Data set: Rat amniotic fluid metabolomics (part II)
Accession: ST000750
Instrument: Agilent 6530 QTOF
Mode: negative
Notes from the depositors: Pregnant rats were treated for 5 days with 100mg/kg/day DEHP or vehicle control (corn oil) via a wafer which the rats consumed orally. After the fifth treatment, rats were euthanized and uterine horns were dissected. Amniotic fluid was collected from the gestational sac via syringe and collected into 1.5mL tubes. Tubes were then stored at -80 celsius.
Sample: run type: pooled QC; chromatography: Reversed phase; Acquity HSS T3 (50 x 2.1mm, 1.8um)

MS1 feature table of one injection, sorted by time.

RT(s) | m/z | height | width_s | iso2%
88 | 88.041 | 2.0e3 | 4 | -
88 | 324.102 | 1.8e3 | 10 | -
88 | 304.095 | 1.6e3 | 9 | -
89 | 253.093 | 1.0e4 | 8 | -
89 | 229.069 | 7.6e3 | 4 | -
89 | 256.115 | 4.7e3 | 11 | -
89 | 310.144 | 4.1e3 | 5 | -
89 | 547.329 | 4.1e3 | 8 | -
89 | 389.186 | 3.5e3 | 4 | -
89 | 338.181 | 3.4e3 | 5 | -
89 | 177.034 | 3.3e3 | 12 | -
89 | 245.061 | 6.7e3 | 8 | -
89 | 197.067 | 6.0e3 | 12 | -
89 | 203.048 | 1.5e3 | 6 | -
90 | 462.239 | 2.7e3 | 9 | -
90 | 311.138 | 1.9e3 | 6 | -
90 | 225.061 | 3.7e3 | 35 | -
90 | 219.001 | 1.8e3 | 5 | -
91 | 258.143 | 1.6e3 | 5 | -
91 | 188.044 | 4.8e3 | 13 | -
91 | 335.050 | 2.5e3 | 17 | -
92 | 283.161 | 2.9e3 | 8 | -
92 | 345.134 | 2.0e3 | 9 | -
92 | 147.065 | 2.3e3 | 11 | -
92 | 250.025 | 1.9e3 | 6 | -
93 | 266.061 | 2.8e3 | 12 | -
93 | 351.149 | 1.7e3 | 9 | -
93 | 334.116 | 1.5e3 | 8 | -
93 | 310.150 | 3.4e3 | 5 | -
93 | 165.038 | 2.1e3 | 15 | -
94 | 260.045 | 3.8e3 | 12 | -
94 | 149.043 | 2.1e3 | 11 | -
95 | 199.030 | 1.9e3 | 6 | -
95 | 297.058 | 1.4e3 | 3 | -
96 | 160.998 | 9.9e3 | 27 | -
96 | 161.987 | 7.3e3 | 15 | -
96 | 162.996 | 4.2e3 | 16 | -
97 | 283.103 | 7.1e3 | 13 | -
98 | 232.998 | 3.2e3 | 15 | -
98 | 199.069 | 3.1e3 | 2 | -
98 | 144.066 | 1.5e3 | 6 | -
100 | 128.053 | 2.7e3 | 9 | -
100 | 248.973 | 1.9e3 | 16 | -
101 | 187.027 | 2.8e3 | 6 | -
101 | 164.941 | 3.0e3 | 7 | -
101 | 242.944 | 2.0e3 | 8 | -
102 | 102.957 | 1.7e3 | 26 | -
104 | 229.069 | 9.8e3 | 13 | -
104 | 218.996 | 1.7e3 | 4 | -
104 | 222.987 | 4.4e3 | 22 | -
105 | 412.098 | 1.6e3 | 2 | -
105 | 354.059 | 1.7e3 | 5 | -
105 | 384.047 | 1.5e3 | 9 | -
106 | 264.091 | 4.6e3 | 3 | -
106 | 348.050 | 2.3e3 | 3 | -
107 | 327.091 | 4.1e3 | 9 | -
107 | 249.941 | 1.8e3 | 9 | -
108 | 164.938 | 1.6e3 | 6 | -
108 | 287.913 | 4.2e3 | 9 | -
108 | 219.003 | 2.6e3 | 7 | -
109 | 279.991 | 7.1e3 | 9 | -
109 | 272.057 | 2.7e3 | 11 | -
109 | 267.095 | 2.2e3 | 3 | -
109 | 207.050 | 1.6e3 | 17 | -
109 | 275.961 | 1.5e3 | 7 | -
110 | 340.106 | 8.3e3 | 9 | -
110 | 411.057 | 5.8e3 | 7 | -
110 | 296.018 | 4.3e3 | 9 | -
110 | 312.102 | 3.8e3 | 5 | -
110 | 430.130 | 1.9e3 | 7 | -
110 | 601.331 | 1.6e3 | 4 | -
110 | 410.992 | 8.2e3 | 8 | 52
110 | 285.916 | 5.8e3 | 9 | -
110 | 290.001 | 5.1e3 | 8 | -
110 | 256.031 | 5.1e3 | 8 | -
110 | 198.017 | 4.5e3 | 8 | -
110 | 345.072 | 4.4e3 | 7 | -
110 | 401.035 | 3.8e3 | 7 | -
110 | 526.110 | 3.7e3 | 5 | -
110 | 520.093 | 2.0e3 | 6 | -
110 | 463.019 | 1.9e3 | 6 | -
111 | 219.999 | 7.9e3 | 9 | -
111 | 344.075 | 7.0e3 | 7 | -
111 | 182.045 | 6.3e3 | 7 | -
111 | 405.046 | 3.7e3 | 6 | -
111 | 536.064 | 3.0e3 | 6 | -
111 | 258.022 | 2.4e3 | 8 | -
111 | 395.019 | 1.9e3 | 7 | -
111 | 374.045 | 1.8e3 | 6 | -
111 | 403.033 | 1.5e3 | 8 | -
111 | 285.985 | 2.7e3 | 10 | -
111 | 473.035 | 1.5e3 | 6 | -
112 | 357.989 | 1.9e3 | 8 | -
115 | 146.982 | 2.6e3 | 18 | -
116 | 164.939 | 3.9e3 | 12 | -
117 | 204.981 | 7.9e3 | 7 | -
117 | 248.970 | 1.7e3 | 16 | -
118 | 102.957 | 2.0e3 | 17 | -
118 | 157.011 | 3.5e3 | 18 | -
119 | 269.088 | 3.5e3 | 11 | -
